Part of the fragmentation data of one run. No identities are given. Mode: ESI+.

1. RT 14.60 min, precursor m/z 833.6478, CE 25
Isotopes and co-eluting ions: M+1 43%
VS (over 70%): 661.494, 184.074, 603.458. S (30 to 70%): 355.069, 631.487, 531.438, 391.279, 185.077, 239.095, 299.063, 405.298, 153.053, 377.266, 223.095.

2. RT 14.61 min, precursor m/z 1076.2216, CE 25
VS (over 70%): 1076.225. S (30 to 70%): 580.222. M (10 to 30%): 1010.775, 580.143, 298.979.

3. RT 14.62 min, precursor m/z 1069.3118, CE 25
VS (over 70%): 299.063, 239.095. S (30 to 70%): 869.355, 167.056, 997.248, 259.177, 620.943, 225.043, 626.633, 429.090, 338.964.

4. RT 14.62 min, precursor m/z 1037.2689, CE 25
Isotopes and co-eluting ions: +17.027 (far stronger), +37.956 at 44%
VS (over 70%): 299.062, 355.070. S (30 to 70%): 239.095, 359.029, 167.056, 91.058, 225.043, 285.010. M (10 to 30%): 221.084, 415.037, 149.045, 429.089, 344.977, 281.051.

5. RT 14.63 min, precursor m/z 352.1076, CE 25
VS (over 70%): 102.128.

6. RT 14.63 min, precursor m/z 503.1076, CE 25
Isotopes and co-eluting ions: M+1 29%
VS (over 70%): 299.061. S (30 to 70%): 167.055, 206.784, 106.107, 89.083, 354.173, 209.218, 319.729.

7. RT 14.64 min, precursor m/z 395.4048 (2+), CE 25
VS (over 70%): 386.892, 395.406. M (10 to 30%): 387.394, 337.850. W (up to 10%): 97.484, 565.635.

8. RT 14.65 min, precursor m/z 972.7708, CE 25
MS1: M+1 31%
VS (over 70%): 109.102, 467.374, 81.071, 173.117. S (30 to 70%): 383.242, 97.102, 95.086, 355.285, 83.086, 125.097, 353.233. M (10 to 30%): 123.117, 79.055, 155.107.

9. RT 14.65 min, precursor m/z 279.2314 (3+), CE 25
VS (over 70%): 279.232, 80.949. M (10 to 30%): 149.024, 97.485, 261.222, 121.102, 81.071, 97.478, 243.211, 119.086, 93.070, 95.086, 141.128. W (up to 10%): 149.096.

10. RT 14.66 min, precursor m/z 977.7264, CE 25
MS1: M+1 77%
VS (over 70%): 181.047, 461.359, 184.074. S (30 to 70%): 449.284, 265.141, 631.458, 547.362, 661.465, 617.430, 377.266, 533.394, 603.459, 509.108, 691.385.

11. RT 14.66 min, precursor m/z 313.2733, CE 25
VS (over 70%): 313.273. S (30 to 70%): 271.227, 95.086, 83.086, 109.101, 305.137. M (10 to 30%): 248.006.

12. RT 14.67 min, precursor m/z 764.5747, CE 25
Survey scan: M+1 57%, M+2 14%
VS (over 70%): 102.128.

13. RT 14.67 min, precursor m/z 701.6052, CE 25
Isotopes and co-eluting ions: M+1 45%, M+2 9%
VS (over 70%): 701.605. W (up to 10%): 77.956, 77.952, 356.746, 149.818, 185.834, 381.832, 182.970, 183.084.

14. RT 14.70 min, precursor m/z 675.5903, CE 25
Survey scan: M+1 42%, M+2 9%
VS (over 70%): 675.591. W (up to 10%): 75.066, 97.481, 521.461, 149.791, 225.571.

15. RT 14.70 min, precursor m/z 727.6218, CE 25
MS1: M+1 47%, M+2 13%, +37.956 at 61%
VS (over 70%): 727.621. W (up to 10%): 276.012, 171.984, 223.060, 257.741, 242.079.

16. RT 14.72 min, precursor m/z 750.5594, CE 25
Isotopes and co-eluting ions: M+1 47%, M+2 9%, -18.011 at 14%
VS (over 70%): 88.113. W (up to 10%): 580.223, 580.141, 445.324, 216.922, 184.984.

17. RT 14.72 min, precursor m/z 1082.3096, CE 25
VS (over 70%): 569.823, 540.039, 478.515, 190.151, 271.769, 237.752.

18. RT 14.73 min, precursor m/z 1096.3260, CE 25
VS (over 70%): 169.835, 132.868, 441.685, 455.364, 505.548, 471.400.

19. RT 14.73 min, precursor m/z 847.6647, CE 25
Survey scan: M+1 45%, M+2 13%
VS (over 70%): 675.516. S (30 to 70%): 184.074, 419.314, 689.534, 589.444, 801.647. M (10 to 30%): 575.634, 106.038, 631.493, 632.775.

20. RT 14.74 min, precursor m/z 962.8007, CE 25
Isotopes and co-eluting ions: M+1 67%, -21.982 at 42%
VS (over 70%): 962.800. W (up to 10%): 106.978, 106.972, 950.984, 210.890, 673.381, 106.109.

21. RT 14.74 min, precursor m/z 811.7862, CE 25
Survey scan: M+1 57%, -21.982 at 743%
VS (over 70%): 811.786. W (up to 10%): 184.074, 729.702, 360.896, 346.958, 141.977, 235.097, 211.905, 226.106, 187.977.

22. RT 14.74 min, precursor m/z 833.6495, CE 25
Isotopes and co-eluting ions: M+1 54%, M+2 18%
VS (over 70%): 184.073, 661.495. S (30 to 70%): 355.070, 531.434, 300.063, 603.457, 391.284. M (10 to 30%): 299.061, 660.545, 631.489, 426.887, 689.524, 363.248, 212.083.

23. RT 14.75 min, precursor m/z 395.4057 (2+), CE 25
VS (over 70%): 386.892, 395.406. S (30 to 70%): 387.394. M (10 to 30%): 337.852. W (up to 10%): 732.742, 522.596, 97.481.

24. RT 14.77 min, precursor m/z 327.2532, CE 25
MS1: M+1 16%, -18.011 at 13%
VS (over 70%): 327.251, 95.086, 133.085, 127.112, 89.060. S (30 to 70%): 81.070, 109.102, 80.949, 93.863, 93.070, 108.883, 126.851, 289.041, 249.151.

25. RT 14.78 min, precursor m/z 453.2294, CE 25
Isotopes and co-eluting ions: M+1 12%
VS (over 70%): 102.128.

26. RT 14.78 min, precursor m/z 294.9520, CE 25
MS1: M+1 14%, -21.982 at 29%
VS (over 70%): 294.952. S (30 to 70%): 277.217. M (10 to 30%): 90.977, 120.054, 177.871, 161.132, 199.195.

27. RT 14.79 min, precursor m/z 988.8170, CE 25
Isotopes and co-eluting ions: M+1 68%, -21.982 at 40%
VS (over 70%): 988.815. W (up to 10%): 109.869, 503.314, 109.862, 673.238.

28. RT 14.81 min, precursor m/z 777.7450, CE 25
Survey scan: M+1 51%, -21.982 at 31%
VS (over 70%): 777.743. M (10 to 30%): 535.521. W (up to 10%): 640.725, 740.992, 486.152, 257.191.

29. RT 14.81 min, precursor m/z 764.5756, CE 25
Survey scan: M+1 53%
VS (over 70%): 102.128.

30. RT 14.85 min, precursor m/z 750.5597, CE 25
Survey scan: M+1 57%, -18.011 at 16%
VS (over 70%): 88.113. W (up to 10%): 746.982, 138.890, 390.051.

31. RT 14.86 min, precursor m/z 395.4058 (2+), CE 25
VS (over 70%): 386.892, 395.406. M (10 to 30%): 387.393. W (up to 10%): 97.481, 337.850, 715.705, 522.599.

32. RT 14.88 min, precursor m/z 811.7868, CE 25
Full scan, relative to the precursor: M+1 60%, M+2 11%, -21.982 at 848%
VS (over 70%): 811.786. W (up to 10%): 492.864, 483.346, 330.921, 401.138, 313.194.

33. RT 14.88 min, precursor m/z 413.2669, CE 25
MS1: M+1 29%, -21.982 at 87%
VS (over 70%): 413.266. M (10 to 30%): 301.140, 166.793, 343.211, 345.900, 154.095.

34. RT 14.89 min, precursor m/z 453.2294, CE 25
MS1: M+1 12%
VS (over 70%): 102.128.

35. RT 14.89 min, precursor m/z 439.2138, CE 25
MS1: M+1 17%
VS (over 70%): 102.128. S (30 to 70%): 88.113. W (up to 10%): 198.147.

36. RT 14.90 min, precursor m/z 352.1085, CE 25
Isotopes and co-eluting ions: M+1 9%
VS (over 70%): 102.128. W (up to 10%): 97.482, 143.268, 88.721, 121.171, 164.543.

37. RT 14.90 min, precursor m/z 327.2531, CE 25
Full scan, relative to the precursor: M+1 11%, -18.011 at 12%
VS (over 70%): 327.252, 127.112. S (30 to 70%): 89.061, 81.071, 133.086, 109.101, 95.086, 83.086, 171.898. M (10 to 30%): 126.157.

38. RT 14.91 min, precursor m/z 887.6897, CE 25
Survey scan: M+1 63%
VS (over 70%): 887.688. M (10 to 30%): 184.073, 580.251. W (up to 10%): 343.989, 745.616, 723.110, 277.829, 235.197.

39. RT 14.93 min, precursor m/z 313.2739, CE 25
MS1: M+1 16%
VS (over 70%): 313.273. S (30 to 70%): 109.102. M (10 to 30%): 271.226, 97.101, 95.966, 83.086, 186.913, 111.118, 105.097, 81.071.

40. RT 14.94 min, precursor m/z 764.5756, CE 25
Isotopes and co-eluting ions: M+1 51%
VS (over 70%): 102.128.

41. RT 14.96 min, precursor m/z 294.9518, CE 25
VS (over 70%): 294.953. S (30 to 70%): 93.082. M (10 to 30%): 164.920.

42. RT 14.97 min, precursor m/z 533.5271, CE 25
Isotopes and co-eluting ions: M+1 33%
VS (over 70%): 533.527. W (up to 10%): 133.385, 477.461.

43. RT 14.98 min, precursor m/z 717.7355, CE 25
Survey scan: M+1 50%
VS (over 70%): 125.108, 593.635. M (10 to 30%): 674.688. W (up to 10%): 717.733, 522.597, 84.082, 555.434, 298.094, 417.033, 421.258.

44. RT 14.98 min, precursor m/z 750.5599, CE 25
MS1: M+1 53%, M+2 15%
VS (over 70%): 88.113.

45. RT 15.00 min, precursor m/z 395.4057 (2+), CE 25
VS (over 70%): 386.892, 395.405. S (30 to 70%): 387.393. M (10 to 30%): 337.850, 97.482. W (up to 10%): 732.735, 715.713.

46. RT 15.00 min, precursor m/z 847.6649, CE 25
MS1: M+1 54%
VS (over 70%): 617.471, 675.517, 545.453. S (30 to 70%): 184.073, 391.280, 593.119, 171.088, 592.752, 309.873.

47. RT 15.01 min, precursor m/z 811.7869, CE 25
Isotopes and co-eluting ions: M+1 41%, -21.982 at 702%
VS (over 70%): 811.785. W (up to 10%): 375.107, 341.351.

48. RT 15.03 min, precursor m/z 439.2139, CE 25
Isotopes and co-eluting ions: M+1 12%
VS (over 70%): 102.128. S (30 to 70%): 88.113. W (up to 10%): 326.941, 200.232.

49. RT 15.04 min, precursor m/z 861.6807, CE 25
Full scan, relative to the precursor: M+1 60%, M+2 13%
VS (over 70%): 689.531. S (30 to 70%): 705.522, 603.466, 645.507, 95.087, 370.796, 441.360.

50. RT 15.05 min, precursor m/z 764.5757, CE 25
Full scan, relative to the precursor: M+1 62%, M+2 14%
VS (over 70%): 102.128. W (up to 10%): 493.425.

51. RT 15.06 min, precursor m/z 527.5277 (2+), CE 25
VS (over 70%): 527.529. S (30 to 70%): 322.310, 97.480. M (10 to 30%): 732.741, 97.487, 323.314, 327.201, 733.744. W (up to 10%): 89.060, 519.016, 133.086, 328.208, 386.895, 332.724.

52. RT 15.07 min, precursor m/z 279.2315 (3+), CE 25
VS (over 70%): 279.231, 80.949. S (30 to 70%): 149.024. M (10 to 30%): 243.211, 261.222, 97.484, 121.102, 81.071, 155.143, 141.128, 93.071, 123.117, 83.086, 119.085.

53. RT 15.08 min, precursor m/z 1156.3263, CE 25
VS (over 70%): 355.071, 724.162, 435.352, 190.998, 355.162, 520.820, 540.682, 136.177, 160.032, 255.948. S (30 to 70%): 143.067.

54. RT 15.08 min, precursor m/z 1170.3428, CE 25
VS (over 70%): 697.865, 1123.677, 1142.365, 1085.114, 372.427, 1061.963, 202.866.

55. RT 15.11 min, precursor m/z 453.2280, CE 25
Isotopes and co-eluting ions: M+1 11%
VS (over 70%): 102.128. M (10 to 30%): 97.480. W (up to 10%): 165.496.

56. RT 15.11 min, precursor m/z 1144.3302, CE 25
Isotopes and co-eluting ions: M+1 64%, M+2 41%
VS (over 70%): 355.073, 239.095, 230.019, 1101.098, 246.875. S (30 to 70%): 333.018, 894.036.

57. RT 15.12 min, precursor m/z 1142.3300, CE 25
VS (over 70%): 299.062, 239.094, 355.071, 990.000, 1093.736. S (30 to 70%): 822.590, 540.965, 364.291, 193.082, 356.995.

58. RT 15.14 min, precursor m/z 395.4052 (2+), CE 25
VS (over 70%): 386.892, 395.406. M (10 to 30%): 387.394, 337.850. W (up to 10%): 97.485, 522.600, 372.877, 186.638.

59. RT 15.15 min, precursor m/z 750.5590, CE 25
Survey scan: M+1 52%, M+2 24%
VS (over 70%): 88.113. W (up to 10%): 227.221, 597.433, 358.954, 503.862, 686.106, 350.301, 312.943, 356.004, 352.164, 199.136.

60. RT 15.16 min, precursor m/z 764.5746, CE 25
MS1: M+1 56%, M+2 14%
VS (over 70%): 102.128.

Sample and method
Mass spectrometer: Thermo Q Exactive Orbitrap
Run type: pooled QC
Method: positive ion mode
Sample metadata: chromatography: Reversed phase; ACQUITY UPLC CSH C18 (150 x 2.1mm,1.7um); material: Renal cancer cells (RCC4); sample source: Renal cancer cells (RCC4) Factor Value[Ion
Study: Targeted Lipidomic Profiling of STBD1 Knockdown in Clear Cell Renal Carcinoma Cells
